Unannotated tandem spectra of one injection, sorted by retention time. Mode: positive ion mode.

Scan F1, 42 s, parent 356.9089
{"peaks": [[90.9771, 100], [106.9508, 5], [220.9342, 83], [288.9216, 35]]}

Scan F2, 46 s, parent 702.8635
{"peaks": [[90.9772, 38], [158.9641, 49], [226.9514, 100], [294.9388, 6], [362.9262, 22], [430.9139, 6]]}

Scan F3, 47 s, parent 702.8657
{"peaks": [[90.9771, 35], [158.9641, 55], [226.9514, 100], [288.9207, 2], [294.9383, 5], [362.9258, 24], [430.9130, 6]]}

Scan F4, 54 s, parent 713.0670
{"peaks": [[88.0640, 19], [90.0612, 6], [105.0909, 4], [177.0435, 77], [179.0405, 94], [181.0375, 25], [194.0697, 3], [230.0474, 6], [232.0436, 12], [234.0416, 3], [283.0497, 42], [285.0469, 100], [287.0439, 52], [289.0408, 8], [336.0536, 19], [338.0501, 57], [340.0474, 50], [342.0434, 9], [393.0479, 3], [394.6616, 2], [578.4297, 2], [687.0278, 2]]}

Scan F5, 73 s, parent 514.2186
{"peaks": [[203.0791, 24], [267.0772, 100], [270.1312, 13]]}

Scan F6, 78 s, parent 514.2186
{"peaks": [[203.0791, 21], [267.0773, 100], [270.1309, 13]]}

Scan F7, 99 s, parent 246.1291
{"peaks": [[94.0292, 19], [100.0760, 4], [108.0480, 4], [121.0650, 3], [134.0270, 5], [135.0552, 3], [137.0709, 100], [139.0752, 3], [182.1175, 2], [183.0586, 8], [201.0691, 29]]}

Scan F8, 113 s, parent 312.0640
{"peaks": [[136.0621, 3], [153.1019, 3], [170.9852, 4], [186.0216, 4], [186.9804, 4], [188.9966, 5], [199.0538, 3], [202.9749, 2], [204.9904, 8], [227.0273, 3], [227.0479, 33], [241.0264, 4], [243.0424, 32], [245.0583, 68], [247.9017, 2], [261.0541, 20], [271.0368, 28], [289.0481, 100], [307.0575, 3], [312.0658, 3]]}

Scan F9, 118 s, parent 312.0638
{"peaks": [[76.1092, 6], [136.0626, 4], [156.9701, 5], [184.9653, 3], [186.9804, 5], [188.9952, 4], [204.9904, 6], [208.1948, 2], [227.0474, 34], [243.0427, 25], [245.0584, 76], [261.0532, 16], [271.0374, 31], [289.0479, 100], [312.0656, 3]]}

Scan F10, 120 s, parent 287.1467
{"peaks": [[81.0453, 3], [90.0377, 11], [107.0493, 10], [108.0481, 10], [122.0716, 6], [139.0978, 11], [178.0862, 100], [224.0739, 8], [242.0845, 28], [287.1501, 60]]}

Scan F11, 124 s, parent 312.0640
{"peaks": [[95.9091, 2], [109.9194, 2], [136.0617, 5], [149.9011, 3], [170.9851, 7], [184.9636, 3], [186.9803, 11], [187.0165, 3], [188.9956, 7], [199.0526, 2], [204.9913, 13], [227.0476, 29], [243.0427, 26], [245.0583, 66], [261.0535, 18], [271.0369, 26], [289.0480, 100]]}

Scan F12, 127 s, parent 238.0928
{"peaks": [[85.0111, 6], [87.0449, 4], [90.0374, 4], [90.9771, 9], [108.0476, 4], [128.1071, 63], [129.0370, 12], [129.1105, 100], [165.0914, 4], [175.0978, 7], [192.1052, 9], [193.0356, 14], [193.1088, 33], [197.1288, 11], [214.9225, 5]]}

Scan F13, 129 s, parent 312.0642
{"peaks": [[136.0620, 2], [156.9694, 4], [173.0008, 3], [186.9791, 4], [188.9957, 3], [197.0017, 3], [200.0353, 2], [200.9955, 6], [204.9904, 4], [227.0479, 29], [241.0270, 11], [243.0426, 24], [245.0582, 71], [261.0533, 15], [271.0371, 25], [289.0480, 100], [307.0584, 2]]}

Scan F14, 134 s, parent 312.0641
{"peaks": [[87.0445, 2], [156.9695, 4], [173.0011, 4], [184.9639, 2], [186.0213, 3], [197.0007, 5], [200.9951, 6], [202.9752, 3], [225.0320, 3], [227.0475, 27], [241.0267, 11], [243.0428, 23], [245.0583, 67], [261.0529, 13], [271.0374, 23], [271.0649, 3], [289.0480, 100], [307.0578, 2], [312.0664, 3]]}

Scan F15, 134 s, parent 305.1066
{"peaks": [[84.0811, 2], [90.9771, 27], [114.0428, 2], [122.0714, 5], [161.1284, 3], [179.8800, 2], [180.8878, 5], [197.8908, 13], [209.8839, 2], [212.1056, 2], [215.9011, 7], [226.8933, 3], [227.8948, 3], [235.8704, 5], [245.0855, 86], [253.8807, 35], [263.8996, 6], [264.1321, 2], [276.8964, 7], [281.8748, 5], [282.0471, 2], [305.1065, 100]]}

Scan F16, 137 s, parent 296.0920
{"peaks": [[84.9603, 100], [90.9772, 13], [102.9706, 9], [163.0866, 15], [164.0901, 13], [167.0925, 20], [168.0962, 18], [176.1059, 5], [209.0917, 8], [227.0704, 11], [245.0805, 36], [255.0656, 5], [263.0901, 15], [267.8612, 6], [273.0163, 11], [273.0753, 66], [275.8885, 5], [291.0861, 52]]}

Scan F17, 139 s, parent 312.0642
{"peaks": [[117.9587, 3], [156.9691, 3], [173.0009, 4], [186.0215, 4], [198.0215, 3], [200.9964, 7], [202.9754, 3], [225.0316, 2], [227.0474, 28], [241.0274, 11], [243.0425, 28], [245.0582, 76], [261.0533, 17], [271.0374, 24], [289.0480, 100], [307.0587, 3], [312.0646, 2]]}

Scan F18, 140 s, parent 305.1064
{"peaks": [[90.9771, 21], [114.0424, 3], [122.0713, 2], [180.8883, 3], [197.8907, 9], [212.1055, 3], [215.9013, 6], [226.8931, 2], [227.8933, 2], [235.8690, 3], [245.0854, 90], [253.8805, 27], [263.8995, 4], [276.8969, 5], [281.8743, 6], [282.0473, 2], [305.1066, 100]]}

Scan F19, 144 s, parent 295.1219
{"peaks": [[80.9483, 5], [81.0453, 7], [90.9772, 34], [101.0423, 4], [122.0715, 12], [129.0370, 14], [136.0620, 7], [137.0651, 4], [139.0979, 24], [158.9642, 9], [163.0862, 3], [167.0927, 100], [225.9145, 3], [226.9507, 2], [253.8810, 3], [295.1225, 7]]}

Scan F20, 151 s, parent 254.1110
{"peaks": [[84.9605, 1], [85.0291, 1], [89.9402, 1], [90.9771, 28], [132.9581, 1], [141.0893, 1], [145.0491, 1], [149.0230, 1], [163.0594, 1], [165.0632, 1], [177.9552, 1], [183.9121, 2], [185.1284, 1], [207.1104, 3], [212.9384, 7], [213.0692, 2], [213.9225, 10], [225.9147, 2], [230.9493, 2], [231.9330, 3], [237.1085, 1], [254.1106, 100]]}

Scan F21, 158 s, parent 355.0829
{"peaks": [[90.9772, 22], [154.0738, 3], [158.9647, 4], [169.9899, 3], [210.0088, 10], [219.1104, 2], [226.0040, 7], [228.0199, 4], [252.9910, 3], [253.9983, 100], [255.9790, 3], [271.0019, 3], [272.0087, 15], [296.0441, 6], [314.0563, 15], [332.0664, 11]]}

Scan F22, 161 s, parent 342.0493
{"peaks": [[80.9486, 12], [107.0493, 5], [108.8621, 5], [154.0741, 18], [156.9834, 8], [166.0732, 8], [202.0049, 6], [210.0092, 12], [226.0041, 17], [240.9910, 7], [252.9910, 9], [253.9988, 100], [255.9783, 8], [271.0395, 16], [272.0093, 11], [273.0552, 11], [278.0283, 8], [300.0396, 7], [342.0518, 19]]}

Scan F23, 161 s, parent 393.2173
{"peaks": [[95.0497, 4], [100.0758, 3], [101.0600, 2], [118.0865, 42], [164.0931, 15], [169.1337, 6], [197.1286, 100], [230.1387, 12]]}

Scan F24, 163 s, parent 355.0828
{"peaks": [[90.9771, 7], [138.0914, 3], [141.9950, 2], [153.0655, 2], [153.1149, 2], [154.0736, 3], [169.9896, 4], [210.0083, 9], [226.0038, 8], [228.0191, 5], [252.9908, 2], [253.9983, 100], [268.0513, 2], [271.0014, 2], [272.0088, 17], [285.9875, 2], [296.0456, 10], [314.0561, 14], [332.0663, 12]]}

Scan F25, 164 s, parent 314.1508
{"peaks": [[89.0604, 1], [103.0394, 1], [134.0600, 15], [139.0870, 1], [140.0709, 1], [144.0440, 1], [152.0705, 33], [153.1026, 1], [163.0501, 10], [172.8283, 1], [182.0495, 19], [185.1282, 1], [187.0865, 1], [191.0328, 1], [215.1178, 17], [227.1393, 2], [237.1011, 1], [253.9974, 2], [296.1041, 1], [296.1390, 1], [297.1553, 1], [314.1497, 100]]}

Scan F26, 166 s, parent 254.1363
{"peaks": [[85.0290, 2], [86.0965, 2], [87.0446, 15], [88.8918, 2], [90.9771, 48], [118.0326, 3], [134.0608, 4], [145.0496, 3], [149.0243, 3], [162.8301, 3], [183.9137, 2], [195.0918, 10], [212.9393, 10], [213.0674, 3], [213.1603, 3], [213.9230, 19], [225.9151, 5], [231.9343, 4], [254.1358, 100]]}

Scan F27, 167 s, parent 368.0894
{"peaks": [[152.0708, 3], [194.0813, 3], [197.0004, 5], [209.1278, 4], [211.0169, 4], [224.9957, 4], [236.1469, 3], [243.0056, 6], [245.0230, 4], [257.0224, 3], [281.0568, 15], [283.0367, 4], [283.0735, 41], [297.0523, 10], [299.0675, 57], [301.0846, 60], [304.0671, 4], [313.0491, 3], [317.0797, 9], [327.0633, 100], [345.0743, 77], [368.0873, 6]]}

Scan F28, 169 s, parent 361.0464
{"peaks": [[119.9203, 2], [131.8321, 2], [144.0813, 3], [157.8278, 2], [170.0682, 27], [187.0875, 3], [187.1228, 6], [199.0851, 3], [209.0001, 9], [211.0874, 17], [247.0892, 3], [269.9931, 8], [283.1059, 3], [293.0989, 3], [305.0592, 3], [315.0416, 6], [317.0587, 4], [333.0530, 100], [338.0732, 7], [343.1270, 7], [356.0707, 2], [361.0500, 16]]}

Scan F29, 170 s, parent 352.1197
{"peaks": [[84.9603, 48], [90.9772, 7], [102.9710, 5], [136.0621, 10], [220.1186, 10], [223.2520, 2], [265.0858, 4], [283.0964, 18], [284.1091, 5], [287.0927, 3], [288.0954, 9], [301.1071, 53], [306.0926, 6], [311.0909, 26], [319.1172, 18], [329.1018, 100], [347.1125, 34], [352.1208, 4]]}

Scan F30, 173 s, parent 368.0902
{"peaks": [[86.0963, 2], [157.9890, 2], [185.0009, 4], [203.0108, 3], [209.1286, 3], [211.0161, 6], [240.9913, 5], [257.0212, 5], [259.0004, 2], [271.0006, 3], [281.0579, 10], [283.0737, 41], [297.0531, 14], [299.0348, 4], [299.0685, 67], [301.0843, 52], [304.0670, 3], [317.0793, 10], [327.0634, 100], [345.0740, 79], [368.0902, 5]]}

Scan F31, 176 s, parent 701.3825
{"peaks": [[205.9898, 5], [249.1208, 100], [252.0316, 21], [280.0266, 23], [412.1086, 3]]}

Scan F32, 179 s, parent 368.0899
{"peaks": [[185.0011, 4], [205.0583, 3], [211.0169, 3], [240.9909, 3], [257.0217, 4], [260.0765, 3], [281.0574, 11], [283.0318, 2], [283.0367, 2], [283.0738, 29], [286.0577, 4], [297.0536, 10], [299.0365, 3], [299.0683, 79], [301.0842, 37], [303.0635, 4], [304.0667, 9], [317.0781, 7], [322.0849, 2], [327.0633, 100], [345.0738, 63], [368.0892, 4]]}

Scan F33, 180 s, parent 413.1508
{"peaks": [[170.0575, 30], [234.0558, 100], [269.9933, 12], [372.0613, 4]]}

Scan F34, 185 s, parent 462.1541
{"peaks": [[136.0618, 100], [190.0498, 14], [202.0838, 5], [208.0604, 19], [343.1148, 5], [462.1562, 4]]}

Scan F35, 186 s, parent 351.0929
{"peaks": [[90.9771, 59], [214.0328, 5], [214.0899, 2], [282.0455, 3], [283.1051, 100], [287.0931, 3], [305.0868, 45], [310.0422, 2]]}

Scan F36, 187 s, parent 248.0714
{"peaks": [[184.0732, 72], [185.0810, 14], [217.0706, 2], [233.0480, 2], [248.0714, 100]]}

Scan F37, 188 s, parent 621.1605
{"peaks": [[202.0313, 10], [209.0992, 3], [240.9915, 4], [314.0361, 4], [315.0423, 34], [317.0593, 6], [333.0529, 98], [334.0554, 5], [361.0484, 43], [364.0182, 3], [395.1589, 4], [396.1615, 5], [484.0973, 5], [543.9037, 3], [557.1464, 9], [575.1563, 100], [593.1642, 10]]}

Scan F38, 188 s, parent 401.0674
{"peaks": [[122.0717, 5], [165.9711, 6], [179.9866, 6], [231.0347, 4], [239.9821, 6], [240.9902, 10], [268.9860, 6], [276.0184, 5], [286.0398, 27], [288.0191, 9], [289.0272, 10], [291.0424, 10], [304.0143, 6], [304.0504, 12], [314.0346, 91], [316.0141, 31], [317.0211, 5], [318.0296, 28], [332.0458, 31], [360.0405, 75], [378.0509, 100], [401.0661, 5]]}

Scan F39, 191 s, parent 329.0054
{"peaks": [[98.9846, 100], [174.9922, 15], [176.9890, 6], [208.8827, 3], [225.1597, 17], [226.8936, 3], [242.1864, 11], [252.9966, 3], [254.8887, 2], [264.8728, 8], [282.8828, 4], [284.1967, 31]]}

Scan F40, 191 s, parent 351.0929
{"peaks": [[90.9772, 62], [120.0560, 6], [172.0758, 6], [214.0327, 4], [282.0441, 6], [283.1053, 100], [305.0871, 44], [310.0401, 3]]}

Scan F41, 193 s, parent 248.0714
{"peaks": [[101.0601, 2], [113.0599, 2], [118.0864, 6], [184.0733, 69], [184.1330, 3], [185.0812, 14], [188.0704, 2], [203.1393, 2], [207.1134, 3], [217.0712, 2], [230.1165, 3], [230.1380, 2], [233.0493, 1], [248.0715, 100]]}

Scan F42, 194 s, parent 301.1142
{"peaks": [[90.9772, 100], [91.0547, 4], [95.0495, 3], [100.0397, 4], [112.0759, 3], [127.0212, 2], [127.0866, 3], [130.0652, 3], [165.1018, 2], [185.0708, 4], [191.0192, 6], [192.0506, 3], [201.1228, 5], [211.0867, 11], [235.0862, 2], [239.0226, 6], [239.0812, 12], [247.0872, 5], [256.0491, 7], [265.0972, 3], [280.0968, 5], [283.1069, 76]]}

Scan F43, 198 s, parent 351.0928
{"peaks": [[90.9771, 100], [169.0608, 3], [196.0220, 4], [266.0829, 2], [283.1051, 96], [287.0761, 9], [305.0870, 38], [328.0818, 3], [351.0951, 7]]}

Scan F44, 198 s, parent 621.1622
{"peaks": [[269.0363, 4], [315.0420, 14], [317.0553, 6], [333.0530, 100], [361.0481, 36], [557.1480, 4], [575.1559, 8]]}

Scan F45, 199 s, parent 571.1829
{"peaks": [[215.1180, 3], [269.0367, 7], [315.0419, 14], [317.0569, 6], [333.0531, 100], [343.0381, 2], [361.0482, 35], [507.1720, 5], [525.1784, 7]]}

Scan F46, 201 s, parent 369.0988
{"peaks": [[87.0446, 3], [90.9771, 6], [118.0865, 2], [154.0735, 2], [169.9900, 2], [210.0085, 12], [226.0033, 8], [228.0190, 5], [239.1365, 5], [252.9897, 2], [253.9983, 100], [272.0088, 13], [282.0656, 2], [310.0605, 2], [328.0715, 10], [346.0817, 7]]}

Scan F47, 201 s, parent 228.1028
{"peaks": [[105.0338, 6], [105.9352, 2], [109.0501, 1], [122.0578, 9], [123.9455, 1], [128.9508, 5], [135.9454, 1], [146.9613, 2], [152.0649, 1], [163.9402, 10], [164.0767, 1], [164.1046, 46], [181.9507, 6], [183.1133, 1], [186.9562, 4], [213.0793, 1], [228.1027, 100]]}

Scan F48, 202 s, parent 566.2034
{"peaks": [[124.0757, 5], [154.0733, 7], [167.1308, 6], [210.0083, 9], [226.0031, 10], [228.0195, 7], [252.9908, 5], [253.9983, 100], [272.0088, 15], [282.0657, 15], [285.0546, 5], [296.0448, 6], [310.0603, 17], [311.0686, 9], [328.0713, 10], [329.0797, 11], [356.0664, 87], [374.0785, 9], [474.1926, 9], [492.2015, 8], [510.2128, 8], [538.2090, 16]]}

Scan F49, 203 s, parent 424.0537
{"peaks": [[76.1091, 3], [92.0477, 5], [118.0864, 2], [134.0580, 3], [154.9101, 3], [161.1289, 3], [175.0491, 2], [176.0563, 5], [190.1204, 6], [211.1445, 4], [212.1472, 9], [213.1503, 9], [213.9173, 3], [214.1533, 4], [232.1186, 7], [233.1260, 100], [251.1378, 4], [265.0943, 3], [364.0345, 2], [378.0504, 2], [383.0300, 4], [396.0584, 16]]}

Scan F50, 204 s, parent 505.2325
{"peaks": [[84.9602, 26], [90.9771, 7], [92.0323, 3], [102.9708, 3], [133.0861, 4], [211.1441, 4], [221.8945, 3], [267.1007, 5], [285.1125, 19], [295.0970, 9], [303.1228, 10], [313.1070, 100], [331.1176, 32], [336.1232, 5]]}

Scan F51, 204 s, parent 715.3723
{"peaks": [[84.9603, 15], [267.1014, 2], [285.1125, 12], [295.0955, 9], [303.1222, 7], [313.1068, 100], [331.1175, 29], [336.1220, 4], [505.2347, 17], [523.2441, 2]]}

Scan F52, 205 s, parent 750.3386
{"peaks": [[154.0737, 10], [223.9884, 6], [253.9982, 15], [285.0699, 5], [302.0712, 9], [303.0792, 10], [330.0674, 19], [348.0777, 31], [354.1301, 6], [367.2027, 5], [492.2058, 7], [512.1371, 7], [512.2092, 100], [538.2014, 7], [540.2040, 14]]}

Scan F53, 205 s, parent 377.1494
{"peaks": [[84.9602, 28], [102.9705, 2], [245.1651, 7], [267.1014, 4], [285.1121, 15], [295.0961, 10], [303.1227, 7], [313.1069, 100], [331.1176, 30], [336.1227, 4]]}

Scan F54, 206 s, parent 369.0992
{"peaks": [[90.9771, 18], [118.0861, 3], [153.0654, 2], [154.0737, 2], [158.9640, 4], [210.0085, 13], [226.0034, 9], [228.0194, 4], [235.1260, 5], [239.1366, 2], [253.9982, 100], [267.0053, 3], [269.0807, 2], [272.0089, 12], [282.0654, 2], [285.0178, 3], [310.0610, 2], [328.0714, 13], [346.0822, 7]]}

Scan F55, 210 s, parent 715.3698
{"peaks": [[84.9603, 17], [267.1004, 3], [285.1120, 15], [295.0960, 9], [303.1224, 8], [313.1068, 100], [331.1175, 30], [336.1230, 3], [505.2331, 15], [523.2484, 2]]}

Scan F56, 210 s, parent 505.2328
{"peaks": [[80.9483, 3], [84.9602, 28], [90.9771, 3], [172.0759, 3], [264.0667, 19], [267.1010, 4], [285.1123, 19], [295.0957, 11], [303.1212, 10], [313.1068, 100], [331.1177, 26], [336.1235, 2], [505.2350, 3]]}

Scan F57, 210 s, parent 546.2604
{"peaks": [[84.9602, 20], [102.9704, 2], [267.1020, 3], [285.1118, 15], [295.0957, 8], [303.1225, 10], [313.1068, 100], [331.1175, 34], [336.1227, 3], [505.2337, 7]]}

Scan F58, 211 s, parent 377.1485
{"peaks": [[84.9602, 30], [102.9707, 2], [267.1009, 4], [285.1120, 19], [295.0962, 11], [303.1227, 10], [313.1069, 100], [331.1175, 31], [336.1230, 4]]}

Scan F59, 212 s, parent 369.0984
{"peaks": [[90.9771, 9], [153.0658, 2], [154.0738, 3], [158.9638, 3], [210.0086, 13], [226.0034, 10], [228.0192, 5], [253.9983, 100], [272.0089, 11], [282.0661, 2], [295.0251, 2], [328.0712, 10], [346.0817, 5]]}

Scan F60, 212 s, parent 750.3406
{"peaks": [[124.0760, 8], [154.0738, 17], [226.0036, 4], [246.0103, 5], [253.9984, 22], [282.0669, 5], [302.0725, 5], [303.0781, 9], [330.0667, 13], [345.0778, 4], [348.0784, 28], [352.1327, 4], [354.1262, 8], [396.1248, 12], [431.1362, 5], [436.1389, 5], [449.1486, 13], [451.1420, 5], [474.1906, 5], [494.2044, 4], [512.2092, 100], [540.2039, 8]]}

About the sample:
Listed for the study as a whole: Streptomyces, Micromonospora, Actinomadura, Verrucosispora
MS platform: Q Exactive
This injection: material: bacterial culture crude extract; method: Q Exactive, C18, positive mode; medium: medium A1; extract: ethyl acetate; strain: PTE-028; time: 7 days
Dataset: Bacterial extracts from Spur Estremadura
